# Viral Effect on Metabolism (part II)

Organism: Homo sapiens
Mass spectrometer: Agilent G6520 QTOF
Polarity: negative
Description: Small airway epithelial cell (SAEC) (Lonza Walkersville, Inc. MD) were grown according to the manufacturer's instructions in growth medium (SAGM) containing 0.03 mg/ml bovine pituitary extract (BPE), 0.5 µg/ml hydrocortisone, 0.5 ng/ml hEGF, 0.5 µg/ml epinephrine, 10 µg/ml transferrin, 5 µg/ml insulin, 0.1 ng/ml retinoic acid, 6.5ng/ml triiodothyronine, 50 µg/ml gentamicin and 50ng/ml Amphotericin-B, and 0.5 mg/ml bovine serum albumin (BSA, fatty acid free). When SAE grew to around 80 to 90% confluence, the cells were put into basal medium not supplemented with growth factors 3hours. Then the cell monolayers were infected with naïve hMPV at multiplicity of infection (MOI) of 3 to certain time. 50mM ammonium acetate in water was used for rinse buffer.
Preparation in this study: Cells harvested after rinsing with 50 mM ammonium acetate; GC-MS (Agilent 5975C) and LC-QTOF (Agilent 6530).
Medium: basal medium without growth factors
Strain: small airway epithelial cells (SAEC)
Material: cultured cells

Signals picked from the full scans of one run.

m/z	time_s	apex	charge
235.181	651	1.6e3	-
127.002	651	1.3e3	-
246.898	652	1.8e3	-
494.978	652	1.2e3	-
519.202	652	1.1e3	-
391.105	653	3.0e3	-
405.178	653	2.1e3	-
427.162	653	1.9e3	-
461.282	653	1.4e3	-
275.055	653	1.2e3	-
238.960	654	1.2e3	-
244.907	654	1.1e3	-
590.259	654	1.1e3	-
573.115	654	1.1e3	-
467.150	654	1.1e3	-
345.065	655	3.2e3	-
497.069	655	2.6e3	-
444.970	655	1.4e3	-
325.035	655	1.4e3	-
580.362	655	1.3e3	-
358.026	655	1.3e3	-
343.125	655	1.2e3	-
674.919	656	2.2e3	-
143.104	656	1.9e3	-
533.120	656	1.7e3	-
309.022	656	1.7e3	-
435.174	656	1.5e3	-
371.183	656	1.5e3	-
162.961	656	1.4e3	-
412.992	656	1.4e3	-
469.023	656	1.4e3	-
325.042	656	1.2e3	-
513.097	656	1.1e3	-
375.159	656	1.1e3	-
420.151	656	1.1e3	-
529.065	656	1.0e3	-
459.142	657	3.1e3	-
273.043	657	2.8e3	-
431.097	657	2.8e3	-
608.947	657	2.6e3	-
